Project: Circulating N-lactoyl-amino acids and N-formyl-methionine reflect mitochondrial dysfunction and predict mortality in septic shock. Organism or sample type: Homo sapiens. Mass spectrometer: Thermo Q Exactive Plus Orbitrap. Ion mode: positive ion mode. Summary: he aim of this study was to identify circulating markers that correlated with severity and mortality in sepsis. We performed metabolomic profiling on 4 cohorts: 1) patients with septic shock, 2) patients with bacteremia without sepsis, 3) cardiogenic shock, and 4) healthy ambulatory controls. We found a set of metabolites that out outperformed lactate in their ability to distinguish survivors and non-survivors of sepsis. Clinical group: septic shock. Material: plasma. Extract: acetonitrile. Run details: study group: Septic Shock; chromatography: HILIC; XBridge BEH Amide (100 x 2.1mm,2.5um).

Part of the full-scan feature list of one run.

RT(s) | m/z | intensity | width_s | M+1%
394 | 128.071 | 9.4e4 | 15 | -
394 | 137.071 | 9.0e4 | 19 | -
394 | 363.223 | 8.8e4 | 6 | -
394 | 89.035 | 7.8e4 | 9 | -
394 | 262.176 | 7.3e4 | 5 | -
394 | 136.062 | 7.3e4 | 19 | -
394 | 115.050 | 7.0e4 | 16 | -
394 | 576.947 | 6.9e4 | 6 | -
394 | 152.071 | 5.4e4 | 18 | -
394 | 243.134 | 5.1e4 | 9 | -
394 | 350.156 | 4.9e4 | 6 | -
394 | 120.011 | 4.8e4 | 11 | -
394 | 311.124 | 4.8e4 | 6 | -
394 | 298.111 | 4.8e4 | 4 | -
394 | 154.061 | 4.8e4 | 10 | -
394 | 128.107 | 4.6e4 | 16 | -
394 | 279.102 | 4.6e4 | 12 | -
394 | 76.039 | 4.4e4 | 15 | -
395 | 306.852 | 2.2e5 | 7 | -
395 | 180.087 | 2.0e5 | 7 | -
395 | 407.214 | 1.8e5 | 6 | -
395 | 426.801 | 1.0e5 | 7 | -
395 | 90.055 | 7.7e4 | 22 | -
395 | 244.129 | 7.7e4 | 9 | -
395 | 448.783 | 7.7e4 | 6 | -
397 | 122.081 | 8.8e5 | 6 | -
398 | 74.096 | 5.3e5 | 22 | -
398 | 224.095 | 6.1e4 | 19 | -
398 | 126.066 | 5.0e4 | 19 | -
399 | 143.082 | 8.7e5 | 10 | -
399 | 351.159 | 7.4e5 | 4 | -
399 | 88.039 | 3.9e5 | 4 | -
399 | 86.059 | 3.1e5 | 9 | -
400 | 293.155 | 1.0e6 | 9 | -
400 | 349.017 | 5.4e5 | 23 | -
400 | 78.768 | 3.2e5 | 17 | -
400 | 638.100 | 2.7e5 | 8 | -
400 | 145.097 | 2.1e5 | 3 | -
400 | 124.037 | 1.9e5 | 19 | -
400 | 190.084 | 1.0e5 | 9 | -
401 | 73.399 | 3.7e5 | 6 | -
401 | 74.060 | 3.0e5 | 6 | -
401 | 134.045 | 2.0e5 | 9 | -
403 | 73.273 | 1.2e6 | 7 | -
403 | 88.039 | 1.1e6 | 5 | -
403 | 645.118 | 9.7e5 | 13 | 30
403 | 627.128 | 9.4e5 | 5 | -
403 | 175.031 | 8.5e5 | 6 | -
403 | 146.044 | 6.2e5 | 6 | -
403 | 328.081 | 5.3e5 | 5 | -
403 | 83.060 | 3.8e5 | 65 | -
403 | 73.524 | 3.6e5 | 6 | -
403 | 676.047 | 3.0e5 | 6 | -
403 | 101.047 | 2.7e5 | 7 | -
403 | 77.800 | 2.4e5 | 6 | -
403 | 101.071 | 2.4e5 | 74 | -
403 | 203.103 | 2.3e5 | 19 | -
403 | 85.076 | 2.2e5 | 9 | -
403 | 158.092 | 1.9e5 | 13 | -
403 | 75.946 | 1.8e5 | 8 | -
403 | 99.092 | 1.5e5 | 13 | -
403 | 217.082 | 1.5e5 | 15 | -
403 | 70.065 | 1.5e5 | 7 | -
403 | 175.071 | 1.2e5 | 10 | -
404 | 371.075 | 1.2e6 | 6 | -
404 | 349.055 | 1.2e6 | 5 | -
404 | 331.547 | 1.2e6 | 5 | -
404 | 991.119 | 1.0e6 | 5 | -
404 | 166.026 | 1.0e6 | 5 | -
404 | 287.054 | 9.3e5 | 5 | -
404 | 236.096 | 8.3e5 | 16 | -
404 | 665.075 | 8.3e5 | 5 | -
404 | 295.857 | 7.3e5 | 3 | -
404 | 339.035 | 5.1e5 | 8 | -
404 | 429.012 | 4.5e5 | 7 | -
404 | 82.759 | 4.1e5 | 5 | -
404 | 376.064 | 2.7e5 | 6 | -
404 | 125.986 | 2.5e5 | 5 | -
404 | 149.023 | 2.3e5 | 115 | -
404 | 176.055 | 2.1e5 | 8 | -
404 | 205.082 | 2.1e5 | 19 | -
404 | 140.002 | 2.0e5 | 3 | -
404 | 203.139 | 1.8e5 | 15 | -
404 | 119.085 | 8.5e4 | 15 | -
405 | 307.114 | 4.5e5 | 6 | -
405 | 683.065 | 3.2e5 | 9 | -
405 | 369.001 | 2.6e5 | 12 | -
407 | 315.055 | 4.9e5 | 14 | -
407 | 315.142 | 2.5e5 | 5 | -
407 | 75.055 | 2.3e5 | 5 | -
408 | 315.105 | 6.4e5 | 12 | -
408 | 351.159 | 2.8e5 | 8 | -
408 | 315.110 | 2.4e5 | 12 | -
408 | 314.891 | 2.4e5 | 12 | -
408 | 315.044 | 2.1e5 | 8 | -
408 | 312.053 | 1.6e5 | 11 | -
408 | 733.229 | 1.2e5 | 12 | 76
408 | 337.124 | 1.0e5 | 6 | -
410 | 171.169 | 3.6e5 | 30 | -
410 | 393.057 | 3.2e5 | 15 | -
